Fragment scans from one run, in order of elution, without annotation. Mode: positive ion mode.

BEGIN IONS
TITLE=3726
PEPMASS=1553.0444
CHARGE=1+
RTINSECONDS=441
185.0771 6
184.0737 100
END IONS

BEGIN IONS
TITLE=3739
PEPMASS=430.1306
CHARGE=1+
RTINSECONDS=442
430.1314 6
97.0112 100
END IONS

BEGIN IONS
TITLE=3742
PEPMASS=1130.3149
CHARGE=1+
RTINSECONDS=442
704.4672 10
430.0888 17
429.0912 17
415.0383 16
361.0267 28
360.0294 31
359.0287 69
357.0678 28
356.0705 31
355.0709 74
344.9756 17
341.0186 12
301.0597 20
300.0636 29
299.0620 100
286.0105 12
285.0095 40
281.0519 13
240.0962 20
239.0952 91
227.0211 9
226.0440 12
225.0433 64
222.0862 9
221.0850 37
167.0556 57
149.0452 31
91.0580 45
END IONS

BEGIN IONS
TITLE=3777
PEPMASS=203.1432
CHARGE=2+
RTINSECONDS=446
203.1433 100
185.1327 7
133.0650 86
119.0858 4
END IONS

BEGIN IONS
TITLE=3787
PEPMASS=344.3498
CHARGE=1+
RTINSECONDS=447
344.3504 100
217.0872 1
217.0667 1
216.8068 1
216.7731 1
END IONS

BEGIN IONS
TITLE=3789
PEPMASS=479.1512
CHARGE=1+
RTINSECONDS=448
479.1525 8
97.0112 100
END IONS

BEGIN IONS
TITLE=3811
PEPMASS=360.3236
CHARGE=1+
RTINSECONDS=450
268.3005 59
241.2357 100
119.0859 57
73.0478 54
60.9245 92
60.9215 46
END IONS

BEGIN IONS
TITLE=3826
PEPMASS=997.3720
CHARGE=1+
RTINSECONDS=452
997.3715 100
892.3584 9
703.8179 24
546.7712 7
301.6871 18
276.7050 8
END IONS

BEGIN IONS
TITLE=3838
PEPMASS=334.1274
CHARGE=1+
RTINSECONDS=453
334.1278 33
314.1214 73
294.1152 100
END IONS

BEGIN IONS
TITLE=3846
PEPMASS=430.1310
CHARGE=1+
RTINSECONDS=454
430.1318 6
97.0112 100
END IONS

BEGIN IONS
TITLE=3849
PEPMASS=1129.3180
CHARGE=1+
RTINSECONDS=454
430.0890 15
429.0901 24
418.9951 12
416.0385 8
415.0366 13
360.0293 35
359.0288 84
356.0711 40
355.0701 80
344.9787 15
341.0197 10
300.0627 32
299.0621 100
286.0111 10
285.0097 38
281.0508 21
268.9792 7
240.0963 27
239.0952 96
227.0234 9
226.0443 13
225.0432 64
222.0849 8
221.0850 33
168.0563 7
167.0559 56
149.0451 40
91.0580 36
END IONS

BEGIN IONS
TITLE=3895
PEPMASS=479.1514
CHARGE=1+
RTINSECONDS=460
479.1517 8
97.0112 100
END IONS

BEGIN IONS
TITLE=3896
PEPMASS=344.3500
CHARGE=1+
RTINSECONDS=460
344.3504 100
241.2355 1
END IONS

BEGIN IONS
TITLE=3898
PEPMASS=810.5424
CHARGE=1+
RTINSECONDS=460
184.0736 100
86.0971 9
END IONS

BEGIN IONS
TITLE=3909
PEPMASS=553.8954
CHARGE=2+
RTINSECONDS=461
823.6035 8
685.3909 16
553.8951 33
485.2864 18
454.3457 18
453.8434 43
366.3366 5
353.2923 15
341.3258 8
340.3213 100
285.1825 9
284.1857 23
283.2637 22
203.1113 4
202.1077 46
123.1172 43
102.0919 8
84.0814 8
81.0705 11
END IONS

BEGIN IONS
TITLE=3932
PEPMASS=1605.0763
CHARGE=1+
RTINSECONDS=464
185.0771 6
184.0736 100
END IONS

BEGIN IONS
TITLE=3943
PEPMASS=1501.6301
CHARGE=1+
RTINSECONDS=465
1440.6129 10
1346.5786 17
549.2277 12
373.1808 17
360.0279 8
359.0288 17
356.0712 7
355.0703 17
345.1864 10
329.1897 17
300.0627 11
299.0623 24
296.1364 14
295.1333 50
285.0098 9
251.1434 28
240.0955 8
239.0947 28
225.0431 19
221.0848 8
184.0738 11
167.0559 17
149.0452 8
136.0845 10
135.0808 100
120.0891 6
119.0859 59
107.0496 14
END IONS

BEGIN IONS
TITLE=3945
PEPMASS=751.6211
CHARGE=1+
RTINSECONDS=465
751.6224 15
368.3528 31
311.2948 5
302.1970 4
184.1698 8
184.0736 100
86.0971 7
END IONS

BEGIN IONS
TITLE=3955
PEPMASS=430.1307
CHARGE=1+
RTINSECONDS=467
430.1317 6
97.0112 100
END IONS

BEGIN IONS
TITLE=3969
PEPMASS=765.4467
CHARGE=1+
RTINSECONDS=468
641.4547 22
185.0771 12
184.0735 100
146.9819 23
86.0970 7
END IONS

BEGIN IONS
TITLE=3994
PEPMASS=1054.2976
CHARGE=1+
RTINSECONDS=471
429.0909 13
418.9981 10
415.0373 21
400.9861 6
359.0289 61
355.0701 86
344.9768 20
341.0196 8
299.0620 100
285.0097 37
281.0517 14
268.9802 4
239.0951 74
227.0224 5
225.0433 43
221.0847 28
167.0556 41
149.0450 27
91.0581 28
73.0475 48
END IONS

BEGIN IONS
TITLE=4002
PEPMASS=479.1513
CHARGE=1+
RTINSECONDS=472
479.1521 7
97.0112 100
END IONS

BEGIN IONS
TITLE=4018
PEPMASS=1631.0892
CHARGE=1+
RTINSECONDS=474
185.0771 6
184.0736 100
125.0001 4
END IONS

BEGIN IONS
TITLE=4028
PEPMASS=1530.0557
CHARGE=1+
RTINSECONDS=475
184.0736 100
END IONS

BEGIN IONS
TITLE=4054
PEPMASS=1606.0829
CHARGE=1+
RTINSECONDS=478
500.3150 5
184.0736 100
125.0002 4
END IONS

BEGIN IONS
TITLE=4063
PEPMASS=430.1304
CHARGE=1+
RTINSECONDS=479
430.1317 6
97.0112 100
END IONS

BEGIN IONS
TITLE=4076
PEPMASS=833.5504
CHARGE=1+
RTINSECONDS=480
185.0773 12
184.0736 100
86.0971 9
END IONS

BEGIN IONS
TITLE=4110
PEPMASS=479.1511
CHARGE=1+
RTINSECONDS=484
479.1533 7
97.0112 100
END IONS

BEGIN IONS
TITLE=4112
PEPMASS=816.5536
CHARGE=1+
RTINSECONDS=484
184.0737 100
162.9560 14
86.0971 15
END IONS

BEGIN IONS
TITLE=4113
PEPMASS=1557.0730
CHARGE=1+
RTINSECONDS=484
185.0772 6
184.0736 100
END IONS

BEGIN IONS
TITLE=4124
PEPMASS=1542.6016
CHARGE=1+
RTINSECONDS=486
1481.5868 76
1437.5991 5
1387.5475 4
1347.5132 5
1133.4539 6
879.3511 5
803.3239 4
625.2599 7
549.2286 19
509.1972 9
505.2380 4
461.2491 5
345.1856 10
327.1772 4
295.1332 81
255.1019 44
251.1434 53
211.1122 11
184.0737 29
161.0599 5
135.0807 100
133.0651 4
107.0498 13
END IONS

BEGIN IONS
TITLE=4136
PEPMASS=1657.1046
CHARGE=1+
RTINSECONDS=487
185.0773 5
184.0736 100
125.0001 4
END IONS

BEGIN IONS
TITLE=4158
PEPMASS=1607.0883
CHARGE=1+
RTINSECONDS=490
185.0771 5
184.0736 100
125.0001 4
END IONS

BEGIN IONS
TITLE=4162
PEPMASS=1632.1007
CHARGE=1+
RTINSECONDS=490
184.0736 100
125.0001 4
END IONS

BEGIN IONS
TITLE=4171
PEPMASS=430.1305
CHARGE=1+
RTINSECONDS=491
430.1317 6
97.0112 100
END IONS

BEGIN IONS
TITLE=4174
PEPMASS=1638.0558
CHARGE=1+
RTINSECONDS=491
184.0736 100
125.0003 4
END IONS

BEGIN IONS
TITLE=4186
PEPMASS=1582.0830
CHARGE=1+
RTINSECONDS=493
184.0736 100
125.0002 4
END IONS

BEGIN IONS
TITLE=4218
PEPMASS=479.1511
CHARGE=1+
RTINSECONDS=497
479.1522 8
97.0112 100
END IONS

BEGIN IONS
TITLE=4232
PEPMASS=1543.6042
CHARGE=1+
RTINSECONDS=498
1482.5897 79
1438.5862 5
1388.5349 4
1348.5007 5
880.3553 5
550.2305 7
549.2301 13
510.1986 5
509.1950 8
345.1844 9
296.1366 17
295.1331 71
256.1035 7
255.1017 41
252.1466 12
251.1433 52
211.1125 12
184.0736 27
161.0601 5
136.0840 9
135.0807 100
107.0496 16
END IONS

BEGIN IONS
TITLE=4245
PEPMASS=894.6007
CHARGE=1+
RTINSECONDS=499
184.0737 100
86.0971 8
END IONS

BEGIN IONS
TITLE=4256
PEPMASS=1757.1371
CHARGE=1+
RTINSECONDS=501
185.0771 5
184.0736 100
125.0002 5
END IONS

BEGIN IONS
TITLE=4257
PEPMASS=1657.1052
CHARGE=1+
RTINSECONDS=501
185.0771 6
184.0736 100
125.0002 4
END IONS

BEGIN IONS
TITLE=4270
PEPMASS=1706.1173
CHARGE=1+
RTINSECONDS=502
184.0736 100
125.0002 4
END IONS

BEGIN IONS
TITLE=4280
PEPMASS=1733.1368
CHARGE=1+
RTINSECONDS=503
185.0771 5
184.0736 100
125.0002 5
END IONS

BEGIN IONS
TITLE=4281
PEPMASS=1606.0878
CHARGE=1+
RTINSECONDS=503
184.0736 100
END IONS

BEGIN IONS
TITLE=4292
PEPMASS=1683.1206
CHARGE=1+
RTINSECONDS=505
185.0771 6
184.0736 100
END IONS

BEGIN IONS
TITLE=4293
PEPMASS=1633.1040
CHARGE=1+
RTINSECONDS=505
185.0772 5
184.0736 100
END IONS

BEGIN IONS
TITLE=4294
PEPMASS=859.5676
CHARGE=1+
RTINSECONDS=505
185.0771 12
184.0736 100
86.0970 9
END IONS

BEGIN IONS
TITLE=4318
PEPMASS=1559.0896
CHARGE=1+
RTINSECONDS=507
185.0771 7
184.0736 100
END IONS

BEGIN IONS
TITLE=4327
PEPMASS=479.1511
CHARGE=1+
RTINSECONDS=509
479.1529 8
97.0112 100
END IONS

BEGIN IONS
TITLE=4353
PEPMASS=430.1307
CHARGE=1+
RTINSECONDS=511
430.1315 5
184.0738 4
97.0112 100
END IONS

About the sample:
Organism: Danio rerio
Mass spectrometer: Thermo Q Exactive HF-X Orbitrap
Method: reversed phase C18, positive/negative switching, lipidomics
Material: muscle
Time: 4 weeks
Genotype: wild type
This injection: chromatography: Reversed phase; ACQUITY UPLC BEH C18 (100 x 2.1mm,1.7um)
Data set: Lipidomics of Tango2 Deficient and Wildtype Zebrafish Muscle Tissue
